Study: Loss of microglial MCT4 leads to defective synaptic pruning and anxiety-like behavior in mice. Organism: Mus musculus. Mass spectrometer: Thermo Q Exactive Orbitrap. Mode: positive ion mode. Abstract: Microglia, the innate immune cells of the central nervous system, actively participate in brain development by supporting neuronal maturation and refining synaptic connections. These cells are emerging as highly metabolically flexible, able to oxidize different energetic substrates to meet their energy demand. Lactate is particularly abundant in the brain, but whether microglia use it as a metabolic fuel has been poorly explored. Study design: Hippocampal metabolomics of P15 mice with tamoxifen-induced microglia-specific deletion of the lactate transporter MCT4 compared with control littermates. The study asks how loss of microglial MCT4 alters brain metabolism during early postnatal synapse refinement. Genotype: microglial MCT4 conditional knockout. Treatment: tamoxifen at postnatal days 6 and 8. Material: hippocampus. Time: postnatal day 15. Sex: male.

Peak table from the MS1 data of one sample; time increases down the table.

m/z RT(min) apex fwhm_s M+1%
127.050 1.16 7.3e4 7 -
73.532 1.16 5.6e4 17 -
124.039 1.16 5.5e4 21 -
282.905 1.16 5.3e4 6 -
150.128 1.16 5.3e4 13 -
201.991 1.16 5.2e4 19 -
118.065 1.16 4.7e4 13 -
157.029 1.16 4.6e4 5 -
326.920 1.16 4.5e4 6 -
242.873 1.16 4.3e4 5 -
264.990 1.16 4.2e4 5 -
150.996 1.16 3.5e4 3 -
182.962 1.16 3.4e4 4 -
165.983 1.16 3.4e4 6 -
199.169 1.16 3.4e4 4 -
92.522 1.16 2.5e5 50 -
111.081 1.18 3.3e4 8 -
367.150 1.18 2.6e5 5 17
198.001 1.18 1.1e5 38 -
113.036 1.18 5.6e4 22 -
135.992 1.18 4.9e4 21 -
179.991 1.18 3.8e4 7 -
129.959 1.18 3.0e4 3 -
153.128 1.18 2.8e4 4 -
196.017 1.19 4.9e5 16 -
154.985 1.19 1.6e5 10 -
81.520 1.19 1.5e5 8 -
261.917 1.19 1.4e5 14 -
217.105 1.19 1.3e5 4 -
195.123 1.19 1.2e5 5 -
145.036 1.19 8.9e4 35 -
112.021 1.19 8.3e4 21 -
213.983 1.19 7.9e4 3 -
154.486 1.19 7.7e4 12 -
154.999 1.19 7.2e4 5 -
245.945 1.19 7.1e4 28 -
174.999 1.19 5.7e4 17 -
197.993 1.19 5.1e4 43 -
183.982 1.19 4.7e4 13 -
153.011 1.19 4.7e4 4 -
200.985 1.19 4.7e4 4 -
169.998 1.19 4.7e4 4 -
299.913 1.19 4.0e4 12 -
231.971 1.19 4.0e4 6 -
143.981 1.19 3.9e4 5 -
219.988 1.19 3.6e4 4 -
181.029 1.19 3.6e4 9 -
364.915 1.19 3.2e4 5 -
125.964 1.19 2.8e4 3 -
110.016 1.19 1.9e5 19 -
231.084 1.19 1.1e5 5 -
102.030 1.19 1.1e5 5 -
172.019 1.19 8.6e4 39 -
90.523 1.19 7.3e4 16 -
94.547 1.19 4.9e4 4 -
125.038 1.19 4.7e4 14 -
117.982 1.19 4.7e4 6 -
199.133 1.19 3.3e4 6 -
159.102 1.19 2.9e4 5 -
111.541 1.20 2.0e5 21 -
110.028 1.20 3.6e4 6 -
193.989 1.20 5.2e4 29 -
199.015 1.20 5.1e4 14 -
86.006 1.20 3.0e4 3 -
139.497 1.20 2.7e4 2 -
111.537 1.21 3.8e4 4 -
107.517 1.22 6.0e4 17 -
123.965 1.22 3.1e4 3 -
102.030 1.23 9.2e4 9 -
100.112 1.23 3.3e4 10 -
140.002 1.23 2.8e4 3 -
227.164 1.23 2.6e4 3 -
154.996 1.23 1.2e5 8 -
113.968 1.23 8.7e4 6 -
100.030 1.23 3.4e4 5 -
141.965 1.23 2.8e4 4 -
212.945 1.23 2.7e4 2 -
287.980 1.23 2.6e4 3 -
90.009 1.24 2.6e5 14 -
116.962 1.24 2.2e5 54 -
101.984 1.24 6.4e4 11 -
277.965 1.24 6.2e4 23 -
159.006 1.24 6.1e4 37 -
236.995 1.24 5.3e4 2 -
77.001 1.24 3.9e4 14 -
212.001 1.24 3.9e4 8 -
136.931 1.24 3.8e4 2 -
149.060 1.24 3.5e4 16 -
139.999 1.24 3.3e4 7 -
72.045 1.24 3.3e4 5 -
152.057 1.24 3.2e4 3 -
117.982 1.24 3.0e4 1 -
260.924 1.24 3.0e4 5 -
173.031 1.24 2.7e4 3 -
303.059 1.24 2.6e4 3 -
242.983 1.24 2.5e4 3 -
162.998 1.24 9.6e4 18 -
133.975 1.24 5.5e4 2 -
136.076 1.24 3.5e4 10 -
211.170 1.25 2.7e4 2 -
82.019 1.27 2.9e4 3 -
207.985 1.27 1.4e5 37 -
154.985 1.27 1.0e5 3 -
184.990 1.27 6.5e4 24 -
107.529 1.27 6.1e4 3 -
190.979 1.27 4.1e4 26 -
380.887 1.27 4.1e4 4 -
120.966 1.27 3.9e4 5 -
296.971 1.27 3.7e4 8 -
199.076 1.27 3.3e4 2 -
129.959 1.27 3.1e4 3 -
204.919 1.27 3.0e4 2 -
113.960 1.28 1.2e5 6 -
220.891 1.28 7.4e4 24 -
109.101 1.28 7.1e4 57 -
112.520 1.28 4.7e4 4 -
119.026 1.28 4.5e4 13 -
131.969 1.28 3.9e4 11 -
280.962 1.28 3.2e4 3 -
125.973 1.28 2.8e4 2 -
125.964 1.28 2.8e4 3 -
242.100 1.28 4.4e4 7 -
168.964 1.28 3.2e4 4 -
249.970 1.28 3.0e4 4 -
89.002 1.29 3.2e4 3 -
183.986 1.30 9.5e4 6 -
325.043 1.30 4.2e4 10 -
382.837 1.30 4.0e4 9 -
98.071 1.30 3.4e4 6 -
197.154 1.30 3.0e4 4 -
102.037 1.31 7.3e4 10 -
147.990 1.31 4.8e4 24 -
141.965 1.31 3.7e4 2 -
131.082 1.31 3.3e4 6 -
123.965 1.31 3.1e4 4 -
113.960 1.31 1.4e5 5 -
154.999 1.31 4.4e4 5 -
111.023 1.32 5.7e4 5 -
154.967 1.32 5.3e4 49 -
125.961 1.32 3.9e4 21 -
109.065 1.32 3.7e4 27 -
124.087 1.32 3.2e4 2 -
261.037 1.32 2.6e4 3 -
99.512 1.33 5.5e5 52 -
90.948 1.33 2.2e5 27 -
230.890 1.33 7.0e4 27 -
287.980 1.33 4.0e4 14 -
157.123 1.33 3.4e4 16 -
112.956 1.33 3.2e4 6 -
386.047 1.33 2.9e4 2 -
73.065 1.33 1.6e5 54 -
100.932 1.33 8.0e4 30 -
117.970 1.33 5.1e4 25 -
288.942 1.33 4.0e4 12 -
213.979 1.33 3.8e4 3 -
179.991 1.33 3.7e4 14 -
185.154 1.33 3.1e4 7 -
87.004 1.34 4.0e5 36 -
126.990 1.34 1.2e5 40 -
307.083 1.34 1.2e5 8 33
160.970 1.34 7.7e4 11 -
97.029 1.34 6.3e4 26 -
252.944 1.34 6.2e4 45 -
339.861 1.34 5.9e4 21 -
141.953 1.34 5.5e4 9 -
100.024 1.34 3.8e4 16 -
266.011 1.34 3.1e4 3 -
102.970 1.35 3.8e5 21 -
84.960 1.35 3.0e5 49 -
120.981 1.35 2.5e5 16 -
108.958 1.35 2.1e5 24 -
84.056 1.35 1.5e5 68 -
210.128 1.35 1.2e5 68 -
149.941 1.35 1.2e5 26 -
162.968 1.35 1.2e5 25 -
91.025 1.35 1.2e5 52 -
158.973 1.35 7.2e4 28 -
115.968 1.35 6.2e4 18 -
136.953 1.35 5.9e4 15 -
123.117 1.35 4.6e4 40 -
212.945 1.35 3.7e4 3 -
209.154 1.35 3.2e4 6 -
181.029 1.35 3.1e4 2 -
227.164 1.35 2.9e4 4 -
213.018 1.35 2.8e4 3 -
118.943 1.35 9.0e4 27 -
172.953 1.35 6.1e4 20 -
138.055 1.35 3.0e4 6 -
158.045 1.35 2.9e4 5 -
86.006 1.35 2.3e4 3 -
75.055 1.36 2.3e5 70 -
113.960 1.36 1.2e5 5 -
143.071 1.36 6.3e4 29 -
108.518 1.36 6.3e4 15 -
111.081 1.36 4.2e4 10 -
294.000 1.36 3.9e4 2 -
187.133 1.36 3.4e4 3 -
150.015 1.36 3.4e4 7 -
98.060 1.36 3.1e4 2 -
111.055 1.36 3.0e4 7 -
124.039 1.36 5.8e4 25 -
88.525 1.36 5.4e4 17 -
190.988 1.36 2.6e4 3 -
141.965 1.37 3.9e4 4 -
129.959 1.37 3.3e4 3 -
155.001 1.37 3.2e4 3 -
135.946 1.37 3.2e4 8 -
112.520 1.38 3.0e4 2 -
231.084 1.38 2.4e4 3 -
97.534 1.39 3.6e4 6 -
73.532 1.39 2.8e4 5 -
106.992 1.39 2.7e4 2 -
113.960 1.39 1.3e5 7 -
113.968 1.39 1.1e5 13 -
197.154 1.39 4.0e4 16 -
125.003 1.39 3.3e4 8 -
118.065 1.39 3.1e4 2 -
85.029 1.39 3.0e4 6 -
133.927 1.39 2.9e4 3 -
124.087 1.39 2.8e4 4 -
428.028 1.39 2.6e4 4 -
99.044 1.40 1.3e5 64 -
101.528 1.40 8.2e4 30 -
127.039 1.40 2.5e4 3 -
99.055 1.40 1.0e5 59 -
81.014 1.40 6.1e4 19 -
118.968 1.40 6.1e4 26 -
120.966 1.40 3.3e4 3 -
144.066 1.40 3.3e4 4 -
214.518 1.40 3.2e4 3 -
113.960 1.41 1.3e5 7 -
154.985 1.41 9.2e4 8 -
131.980 1.41 4.6e4 3 -
187.964 1.41 4.4e4 8 -
171.138 1.41 2.7e4 6 -
95.086 1.42 8.7e4 60 -
141.953 1.42 5.6e4 6 -
107.951 1.42 4.6e4 13 -
173.117 1.42 4.2e4 30 -
143.107 1.42 3.8e4 21 -
137.060 1.42 2.6e4 3 -
162.008 1.43 1.1e5 23 -
282.905 1.43 4.3e4 12 -
212.945 1.43 4.1e4 5 -
135.992 1.43 3.5e4 5 -
151.076 1.43 3.2e4 5 -
211.169 1.43 3.1e4 5 -
72.045 1.43 3.1e4 3 -
181.015 1.43 3.1e4 2 -
153.128 1.43 2.5e4 3 -
79.520 1.44 1.0e5 15 -
111.023 1.44 6.5e4 5 -
101.509 1.44 3.9e4 25 -
69.070 1.44 2.8e4 1 -
154.942 1.44 4.4e4 17 -
161.974 1.44 3.3e4 4 -
100.033 1.45 2.1e5 48 -
90.009 1.45 1.7e5 5 -
113.060 1.45 1.5e5 67 -
255.232 1.45 7.0e4 56 -
117.028 1.45 4.2e4 6 -
142.978 1.45 4.2e4 25 -
199.169 1.45 4.0e4 27 -
185.154 1.45 2.8e4 4 -
110.026 1.45 2.7e4 2 -
142.962 1.46 2.0e5 59 16
85.065 1.46 7.8e4 34 -
204.967 1.46 6.1e4 34 -
141.965 1.46 4.3e4 4 -
288.891 1.46 3.9e4 16 -
82.019 1.46 3.4e4 2 -
130.967 1.47 2.7e5 43 -
157.974 1.47 2.4e5 29 -
220.935 1.47 2.0e5 26 -
142.959 1.47 1.3e5 30 -
170.958 1.47 6.0e4 26 -
141.953 1.47 5.1e4 6 -
138.055 1.47 3.9e4 4 -
286.855 1.47 3.3e4 3 -
124.087 1.47 3.3e4 1 -
264.873 1.47 2.5e4 2 -
125.038 1.47 2.5e4 3 -
248.901 1.47 1.2e5 24 -
128.020 1.47 6.8e4 24 -
131.980 1.47 4.4e4 5 -
135.970 1.47 3.9e4 13 -
156.966 1.48 9.5e4 41 -
209.154 1.48 3.3e4 2 -
98.509 1.48 1.2e5 9 -
123.965 1.48 3.8e4 13 -
98.995 1.48 3.3e4 4 -
366.865 1.49 7.7e4 21 -
161.970 1.49 5.0e4 27 -
190.988 1.49 4.4e4 4 -
327.881 1.49 3.5e4 3 -
231.084 1.49 3.3e4 6 -
299.913 1.49 3.2e4 5 -
189.980 1.49 3.0e4 14 -
158.036 1.49 3.0e4 3 -
300.920 1.49 3.0e4 3 -
155.000 1.49 4.4e4 5 -
187.964 1.49 4.1e4 8 -
112.956 1.49 3.2e4 6 -
129.959 1.49 2.9e4 4 -
217.105 1.50 6.0e4 15 -
288.942 1.50 3.1e4 6 -
126.028 1.50 2.6e4 3 -
120.966 1.51 4.3e4 8 -
180.472 1.51 4.1e4 9 -
269.921 1.51 3.9e4 11 -
153.033 1.51 2.8e4 4 -
125.973 1.51 2.6e4 3 -
141.051 1.51 2.6e4 4 -
113.960 1.51 1.3e5 6 -
199.133 1.51 3.9e4 18 -
114.964 1.52 3.7e5 56 -
269.284 1.52 4.4e4 13 -
125.082 1.52 3.9e4 5 -
211.169 1.52 2.9e4 3 -
434.852 1.52 2.5e4 3 -
87.055 1.52 2.5e4 2 -
129.979 1.52 4.3e5 54 -
139.982 1.52 3.8e5 40 -
155.974 1.52 2.0e5 61 -
114.961 1.52 6.3e4 54 -
254.949 1.52 5.5e4 30 -
380.887 1.52 3.6e4 10 -
183.138 1.52 3.5e4 21 -
318.887 1.53 4.3e4 8 -
174.999 1.53 4.2e4 4 -
143.011 1.53 3.9e4 6 -
199.076 1.53 3.8e4 20 -
246.862 1.53 3.7e4 12 -
391.284 1.53 3.0e4 3 -
100.014 1.54 4.6e4 26 -
167.977 1.54 4.0e4 27 -
100.024 1.54 4.0e4 9 -
110.026 1.54 3.1e4 3 -
139.964 1.55 3.6e5 30 -
197.001 1.55 2.3e5 18 -
72.937 1.55 2.3e5 58 -
114.972 1.55 2.3e5 54 -
298.877 1.55 1.7e5 27 -
146.962 1.55 9.3e4 55 -
116.972 1.55 7.2e4 55 -
417.847 1.55 6.0e4 13 -
143.082 1.55 5.6e4 29 -
186.956 1.55 5.6e5 41 -
271.916 1.55 5.5e5 27 -
287.889 1.55 5.1e5 28 -
90.977 1.55 3.8e5 12 -
148.977 1.55 3.6e5 29 -
170.985 1.55 3.3e5 49 -
176.972 1.55 3.3e5 32 -
209.946 1.55 3.1e5 14 -
98.014 1.55 2.9e5 56 -
236.907 1.55 2.5e5 14 -
200.972 1.55 2.5e5 52 -
236.939 1.55 1.7e5 41 -
96.961 1.55 1.6e5 65 -
154.984 1.55 1.4e5 12 -
305.900 1.55 1.3e5 14 -
123.081 1.55 1.2e5 68 -
288.921 1.55 1.0e5 25 -
339.904 1.55 9.9e4 6 -
289.927 1.55 9.5e4 14 -
226.951 1.55 8.8e4 22 -
314.850 1.55 8.7e4 13 -
177.980 1.55 7.4e4 28 -
285.893 1.55 7.2e4 17 -
139.048 1.55 6.0e4 26 -
140.068 1.55 6.0e4 37 -
382.837 1.55 5.9e4 16 -
97.065 1.55 5.5e4 51 -
130.978 1.55 5.3e4 27 -
169.123 1.55 4.9e4 53 -
151.938 1.55 4.9e4 23 -
241.216 1.55 4.6e4 48 -
242.873 1.55 4.3e4 19 -
299.913 1.55 4.2e4 6 -
234.170 1.55 3.7e4 5 -
224.996 1.55 3.7e4 9 -
122.097 1.55 3.3e4 3 -
131.082 1.55 3.3e4 4 -
197.117 1.55 3.2e4 4 -
107.529 1.56 4.3e4 9 -
138.055 1.56 3.2e4 10 -
72.045 1.56 3.0e4 5 -
112.520 1.56 4.7e4 12 -
213.185 1.56 4.2e4 25 -
184.986 1.57 3.7e5 55 -
110.017 1.57 1.4e5 14 -
160.973 1.57 1.1e5 28 -
300.920 1.57 3.5e4 7 -
272.919 1.57 3.0e4 4 -
132.978 1.57 1.2e5 28 -
183.986 1.57 1.2e5 4 -
134.973 1.57 1.2e5 52 -
212.945 1.57 4.0e4 11 -
143.959 1.57 4.0e4 28 -
